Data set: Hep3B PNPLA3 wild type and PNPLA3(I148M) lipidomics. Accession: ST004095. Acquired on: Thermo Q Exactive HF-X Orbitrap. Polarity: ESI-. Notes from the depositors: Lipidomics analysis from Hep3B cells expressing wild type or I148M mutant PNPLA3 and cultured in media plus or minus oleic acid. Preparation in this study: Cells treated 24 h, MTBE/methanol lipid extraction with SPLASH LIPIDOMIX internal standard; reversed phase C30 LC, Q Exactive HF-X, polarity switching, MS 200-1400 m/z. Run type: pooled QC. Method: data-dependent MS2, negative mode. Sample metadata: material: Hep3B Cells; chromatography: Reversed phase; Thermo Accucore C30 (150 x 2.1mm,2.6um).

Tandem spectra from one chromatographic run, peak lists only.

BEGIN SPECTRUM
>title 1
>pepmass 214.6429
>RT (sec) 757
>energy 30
57.260[17]
58.303[17]
59.113[19]
74.185[15]
95.371[17]
127.656[15]
137.659[15]
182.072[16]
200.279[15]
212.929[100]
END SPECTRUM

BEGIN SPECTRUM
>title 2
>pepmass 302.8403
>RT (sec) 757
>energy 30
67.040[89]
94.105[99]
101.925[91]
168.128[100]
END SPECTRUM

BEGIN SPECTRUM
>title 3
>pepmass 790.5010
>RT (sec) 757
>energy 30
59.013[4]
78.958[2]
140.011[15]
177.164[2]
196.037[10]
229.196[7]
255.232[3]
267.234[2]
283.243[36]
283.264[100]
302.835[12]
327.233[35]
480.310[5]
718.207[4]
END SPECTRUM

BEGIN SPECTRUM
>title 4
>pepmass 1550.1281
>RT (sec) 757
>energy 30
111.455[7]
112.275[7]
140.011[8]
155.190[7]
203.848[7]
210.935[58]
210.948[14]
229.196[11]
237.479[7]
283.244[54]
283.264[100]
302.822[9]
302.839[13]
311.732[7]
327.233[75]
398.533[8]
463.243[7]
480.310[16]
557.926[7]
645.816[8]
852.904[8]
880.699[7]
END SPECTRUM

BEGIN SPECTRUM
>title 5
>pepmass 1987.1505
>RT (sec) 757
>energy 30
141.432[24]
148.646[25]
151.231[26]
199.948[26]
210.117[23]
246.659[24]
272.592[22]
283.755[23]
302.834[100]
380.960[27]
530.084[25]
708.502[25]
800.330[26]
810.021[26]
975.456[26]
1215.655[28]
END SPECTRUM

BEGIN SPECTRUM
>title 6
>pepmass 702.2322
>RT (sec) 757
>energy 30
65.098[19]
125.016[15]
201.174[18]
276.864[18]
302.825[100]
396.380[17]
557.698[21]
559.598[18]
619.850[19]
END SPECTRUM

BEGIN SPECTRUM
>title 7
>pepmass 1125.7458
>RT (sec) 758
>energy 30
84.954[14]
153.035[13]
191.814[14]
211.091[13]
212.158[100]
227.069[16]
257.756[13]
272.744[16]
302.785[16]
302.829[25]
322.351[13]
334.288[16]
441.477[15]
613.675[15]
614.606[13]
765.220[14]
841.260[15]
933.255[14]
1082.458[16]
END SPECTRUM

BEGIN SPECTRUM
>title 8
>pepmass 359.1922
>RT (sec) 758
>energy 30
71.975[14]
212.049[15]
212.137[16]
212.148[100]
224.279[13]
287.886[17]
302.832[25]
307.793[17]
END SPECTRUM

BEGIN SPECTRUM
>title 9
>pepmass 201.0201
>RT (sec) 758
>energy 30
62.075[100]
80.072[78]
185.920[91]
END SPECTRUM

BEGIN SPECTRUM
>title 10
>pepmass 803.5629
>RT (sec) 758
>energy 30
62.036[14]
255.233[80]
281.249[100]
302.834[25]
503.603[8]
515.657[8]
702.708[8]
707.918[8]
724.429[9]
END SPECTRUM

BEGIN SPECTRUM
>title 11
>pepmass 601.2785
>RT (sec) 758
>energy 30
62.029[49]
102.118[53]
145.881[47]
302.819[92]
302.838[100]
389.149[44]
553.398[45]
583.419[50]
590.236[49]
END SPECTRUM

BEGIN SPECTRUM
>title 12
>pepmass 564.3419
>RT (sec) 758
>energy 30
62.027[26]
65.027[27]
82.047[25]
254.155[29]
302.830[100]
313.879[27]
546.893[27]
END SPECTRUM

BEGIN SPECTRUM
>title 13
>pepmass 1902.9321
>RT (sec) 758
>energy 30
167.380[33]
190.640[25]
212.281[78]
212.293[100]
235.705[30]
302.821[30]
302.837[39]
405.447[28]
413.262[28]
429.368[29]
786.947[30]
903.238[27]
978.684[29]
1059.056[34]
1293.324[32]
1316.660[33]
END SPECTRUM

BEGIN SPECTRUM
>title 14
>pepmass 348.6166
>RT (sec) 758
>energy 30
54.047[33]
67.063[35]
157.846[35]
164.988[36]
302.824[100]
END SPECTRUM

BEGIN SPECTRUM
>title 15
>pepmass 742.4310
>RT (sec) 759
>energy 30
84.912[21]
243.854[25]
268.012[24]
281.248[60]
302.828[100]
397.755[24]
415.847[28]
549.996[27]
END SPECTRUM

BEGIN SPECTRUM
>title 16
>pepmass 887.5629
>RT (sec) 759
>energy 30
113.057[18]
283.263[20]
302.818[49]
302.840[100]
305.248[47]
388.476[22]
717.631[31]
717.705[41]
END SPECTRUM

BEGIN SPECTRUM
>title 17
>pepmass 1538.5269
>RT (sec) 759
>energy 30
107.620[3]
137.600[3]
217.785[3]
255.233[100]
256.237[8]
270.863[3]
281.248[53]
282.252[6]
302.818[7]
302.840[11]
348.546[3]
480.310[9]
586.726[4]
702.843[5]
718.541[4]
1340.301[4]
1481.497[5]
END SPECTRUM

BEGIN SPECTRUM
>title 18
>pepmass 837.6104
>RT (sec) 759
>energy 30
59.887[40]
62.043[49]
177.166[38]
271.808[38]
302.837[100]
332.408[40]
501.831[50]
515.207[43]
515.838[46]
628.784[40]
701.672[50]
726.359[50]
END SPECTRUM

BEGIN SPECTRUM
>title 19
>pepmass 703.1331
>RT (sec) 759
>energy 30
66.945[25]
89.110[26]
90.954[26]
203.034[27]
210.922[30]
242.274[31]
302.828[100]
368.879[28]
440.041[28]
546.169[29]
674.805[30]
END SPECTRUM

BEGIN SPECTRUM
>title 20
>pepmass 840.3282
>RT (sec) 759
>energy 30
62.089[24]
62.090[30]
108.987[23]
159.011[23]
193.114[25]
216.021[23]
235.960[21]
237.202[31]
278.913[24]
302.823[100]
529.201[25]
702.896[45]
END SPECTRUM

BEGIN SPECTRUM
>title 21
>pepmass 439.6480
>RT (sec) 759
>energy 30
51.016[33]
77.013[35]
149.854[34]
201.038[34]
211.132[34]
221.172[34]
302.820[80]
302.840[100]
431.821[45]
END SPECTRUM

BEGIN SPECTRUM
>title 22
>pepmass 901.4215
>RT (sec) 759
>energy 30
120.010[29]
220.201[27]
289.345[28]
297.218[30]
302.822[100]
302.844[46]
305.899[29]
692.745[30]
703.669[51]
762.058[31]
END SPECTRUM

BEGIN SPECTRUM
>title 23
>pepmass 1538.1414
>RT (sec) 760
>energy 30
117.885[6]
149.852[6]
160.623[6]
186.663[5]
212.306[39]
255.233[100]
281.248[58]
302.832[14]
322.472[5]
417.346[5]
444.556[7]
480.310[7]
724.973[6]
744.554[10]
954.091[6]
1053.111[6]
1329.262[8]
1329.443[6]
END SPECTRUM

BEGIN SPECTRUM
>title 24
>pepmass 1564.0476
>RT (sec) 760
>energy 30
168.043[3]
224.069[2]
255.233[60]
281.248[100]
302.830[3]
480.309[6]
506.325[2]
744.556[10]
END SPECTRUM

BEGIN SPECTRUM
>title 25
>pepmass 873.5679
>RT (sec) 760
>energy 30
62.060[21]
65.053[19]
89.112[16]
112.984[100]
199.073[17]
209.775[17]
226.131[17]
250.716[19]
262.988[17]
302.826[70]
410.137[21]
488.743[19]
701.482[22]
END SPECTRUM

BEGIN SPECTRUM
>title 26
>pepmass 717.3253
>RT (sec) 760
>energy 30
62.058[23]
69.893[21]
79.961[20]
96.001[23]
190.845[19]
197.182[23]
208.954[22]
255.233[99]
256.236[88]
272.036[22]
281.249[100]
282.252[75]
302.833[82]
394.944[23]
431.665[22]
471.895[19]
698.081[23]
END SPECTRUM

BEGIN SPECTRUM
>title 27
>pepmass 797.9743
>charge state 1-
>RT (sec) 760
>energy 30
58.060[17]
62.077[19]
62.078[21]
73.887[20]
192.889[22]
301.104[20]
302.833[100]
349.709[20]
370.842[18]
406.853[19]
541.568[21]
702.794[34]
END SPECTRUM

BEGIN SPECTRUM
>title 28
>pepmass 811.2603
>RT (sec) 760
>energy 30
62.054[25]
97.873[19]
291.145[25]
302.829[100]
344.374[23]
408.988[22]
557.534[23]
663.905[25]
764.951[29]
END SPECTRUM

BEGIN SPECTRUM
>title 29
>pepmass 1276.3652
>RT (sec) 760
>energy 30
88.051[20]
119.009[20]
302.835[100]
440.687[25]
466.407[23]
568.026[30]
598.757[23]
633.234[23]
702.400[28]
723.956[26]
1025.791[28]
END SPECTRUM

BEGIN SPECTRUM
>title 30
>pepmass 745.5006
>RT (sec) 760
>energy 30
168.042[7]
224.069[5]
255.233[64]
256.236[37]
281.248[100]
282.252[73]
302.825[3]
END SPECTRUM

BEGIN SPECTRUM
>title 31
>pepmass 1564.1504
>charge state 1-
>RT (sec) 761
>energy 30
168.042[3]
255.233[58]
281.248[100]
302.832[2]
480.309[5]
744.554[11]
END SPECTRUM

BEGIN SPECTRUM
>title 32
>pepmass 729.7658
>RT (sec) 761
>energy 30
61.907[17]
103.074[15]
248.917[16]
302.816[30]
302.837[100]
522.733[16]
702.103[18]
719.802[25]
719.888[30]
END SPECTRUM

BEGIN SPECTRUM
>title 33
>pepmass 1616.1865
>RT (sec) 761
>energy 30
274.752[2]
281.249[100]
302.815[3]
302.836[15]
356.773[2]
492.096[2]
506.325[2]
652.885[2]
718.808[6]
770.570[5]
827.827[2]
1011.140[3]
1083.549[2]
END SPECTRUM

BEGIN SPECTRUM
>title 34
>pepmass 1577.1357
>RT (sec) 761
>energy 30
112.645[11]
121.706[10]
126.541[11]
132.007[13]
135.760[13]
151.323[11]
194.595[11]
211.478[14]
283.245[22]
283.264[58]
302.834[100]
327.233[31]
328.237[14]
412.111[13]
631.185[11]
633.225[11]
717.775[33]
1147.830[14]
1262.271[16]
1514.372[15]
1544.623[14]
END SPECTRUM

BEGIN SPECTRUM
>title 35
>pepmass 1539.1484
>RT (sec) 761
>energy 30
156.792[7]
157.774[7]
181.034[7]
255.233[100]
256.236[20]
281.249[46]
282.252[14]
302.820[41]
302.843[22]
359.135[7]
365.033[8]
717.741[13]
717.811[15]
849.853[8]
1247.776[9]
END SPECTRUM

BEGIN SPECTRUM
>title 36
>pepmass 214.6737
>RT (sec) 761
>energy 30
52.525[89]
53.830[76]
61.128[77]
62.103[100]
94.540[77]
97.091[80]
135.196[78]
150.585[74]
168.645[75]
184.153[84]
195.436[96]
END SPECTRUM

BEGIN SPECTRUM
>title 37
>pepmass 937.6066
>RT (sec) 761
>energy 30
65.030[29]
129.051[30]
150.063[30]
169.794[29]
179.991[33]
255.233[76]
287.728[30]
302.821[100]
302.842[70]
319.756[38]
319.779[32]
327.370[30]
400.073[31]
457.411[29]
489.841[32]
517.762[34]
538.150[37]
677.856[33]
690.103[39]
703.692[40]
722.631[36]
870.029[46]
END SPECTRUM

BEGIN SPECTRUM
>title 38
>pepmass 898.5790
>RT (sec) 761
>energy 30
108.067[16]
112.985[100]
302.832[100]
335.282[19]
418.988[18]
468.404[21]
706.040[32]
792.282[21]
END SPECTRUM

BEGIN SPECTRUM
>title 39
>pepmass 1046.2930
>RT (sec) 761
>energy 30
78.065[28]
196.949[27]
275.220[31]
293.061[31]
302.819[100]
302.842[93]
306.371[30]
413.447[33]
433.277[32]
468.190[29]
706.023[60]
984.977[43]
END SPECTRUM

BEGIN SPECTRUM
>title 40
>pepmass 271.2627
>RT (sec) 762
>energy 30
113.978[100]
151.871[100]
179.012[95]
188.902[100]
195.250[88]
209.011[85]
268.831[97]
END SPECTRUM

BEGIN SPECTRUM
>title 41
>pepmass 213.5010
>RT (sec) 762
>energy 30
69.940[36]
69.981[34]
100.019[32]
123.839[35]
168.989[100]
169.993[44]
198.943[38]
END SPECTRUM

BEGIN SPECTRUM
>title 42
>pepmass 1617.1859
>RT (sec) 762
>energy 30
214.938[6]
281.248[100]
282.252[23]
506.324[4]
770.570[4]
771.572[3]
END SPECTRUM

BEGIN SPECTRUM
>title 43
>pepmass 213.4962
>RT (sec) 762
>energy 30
69.960[20]
122.890[27]
137.991[20]
168.989[100]
END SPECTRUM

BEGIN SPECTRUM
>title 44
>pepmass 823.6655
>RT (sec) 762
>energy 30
62.084[23]
96.098[20]
98.909[18]
297.875[19]
302.834[100]
418.435[22]
488.230[26]
702.990[34]
END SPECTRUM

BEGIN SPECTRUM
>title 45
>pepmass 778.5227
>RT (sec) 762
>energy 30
168.042[3]
224.069[2]
255.233[100]
302.833[4]
480.311[3]
END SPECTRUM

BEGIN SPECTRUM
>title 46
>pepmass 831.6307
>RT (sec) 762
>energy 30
168.042[4]
224.069[2]
281.248[100]
282.252[69]
302.832[2]
507.330[2]
END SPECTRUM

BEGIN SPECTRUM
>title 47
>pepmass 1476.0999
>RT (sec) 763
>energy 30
177.070[7]
212.925[44]
255.233[100]
281.248[65]
302.823[12]
302.840[11]
392.415[8]
487.461[10]
599.063[8]
END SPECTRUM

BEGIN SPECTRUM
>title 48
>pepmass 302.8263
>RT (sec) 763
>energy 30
52.054[17]
59.010[14]
92.046[15]
92.080[15]
129.859[14]
152.022[16]
165.986[14]
302.830[100]
END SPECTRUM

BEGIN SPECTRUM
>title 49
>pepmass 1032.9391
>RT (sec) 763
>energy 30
158.072[11]
164.796[14]
191.826[12]
252.213[13]
270.844[12]
302.826[100]
341.328[13]
343.314[12]
425.413[11]
465.366[13]
635.290[13]
715.199[33]
818.584[13]
983.054[12]
1000.048[12]
END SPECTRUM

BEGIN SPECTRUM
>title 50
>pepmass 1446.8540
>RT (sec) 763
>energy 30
129.050[15]
173.864[12]
281.168[13]
302.835[100]
311.714[12]
312.975[14]
388.766[15]
391.986[14]
715.248[30]
715.320[29]
1154.568[19]
1368.256[20]
END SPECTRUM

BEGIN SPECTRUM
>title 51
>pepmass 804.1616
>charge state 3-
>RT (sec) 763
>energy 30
168.042[2]
255.233[52]
281.248[100]
480.309[8]
506.324[2]
744.555[30]
END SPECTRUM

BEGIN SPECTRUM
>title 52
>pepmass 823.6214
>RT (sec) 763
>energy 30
62.080[38]
284.280[38]
302.817[48]
302.839[100]
340.058[32]
427.016[31]
702.843[56]
END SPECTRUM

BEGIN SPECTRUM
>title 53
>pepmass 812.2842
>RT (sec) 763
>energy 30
62.077[34]
112.847[21]
122.908[26]
205.192[21]
241.165[22]
283.264[28]
301.969[21]
302.829[100]
376.768[25]
442.040[20]
553.629[23]
625.857[21]
625.993[20]
702.755[27]
END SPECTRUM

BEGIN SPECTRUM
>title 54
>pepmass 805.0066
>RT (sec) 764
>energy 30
168.042[4]
224.069[3]
253.217[3]
255.233[58]
256.236[7]
281.248[100]
282.252[13]
302.825[3]
480.310[2]
END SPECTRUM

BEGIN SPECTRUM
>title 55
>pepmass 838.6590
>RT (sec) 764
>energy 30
78.958[34]
106.076[22]
152.995[72]
225.223[22]
239.174[20]
266.929[19]
283.264[95]
302.823[100]
302.845[33]
331.265[47]
367.454[21]
378.725[24]
419.255[27]
456.337[21]
570.046[20]
605.375[22]
707.700[36]
END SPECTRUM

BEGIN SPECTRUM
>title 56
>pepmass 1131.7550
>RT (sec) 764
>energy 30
114.940[21]
237.299[22]
268.280[20]
302.826[100]
394.409[18]
426.321[17]
611.592[24]
707.763[47]
970.027[21]
END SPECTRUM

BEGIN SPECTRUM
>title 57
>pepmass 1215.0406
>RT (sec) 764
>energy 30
192.198[24]
215.000[100]
259.823[23]
302.830[39]
399.087[26]
1041.433[37]
1082.907[30]
END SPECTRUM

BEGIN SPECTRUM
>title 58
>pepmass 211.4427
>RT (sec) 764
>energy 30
54.997[91]
59.041[84]
167.107[95]
181.074[89]
198.159[100]
END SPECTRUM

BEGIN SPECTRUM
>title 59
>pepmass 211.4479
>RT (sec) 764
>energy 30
56.397[76]
56.446[81]
62.116[96]
112.648[100]
133.294[84]
155.177[95]
163.511[81]
196.664[80]
END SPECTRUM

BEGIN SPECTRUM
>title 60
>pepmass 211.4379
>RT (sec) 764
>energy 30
103.992[84]
124.050[82]
175.968[95]
179.921[100]
END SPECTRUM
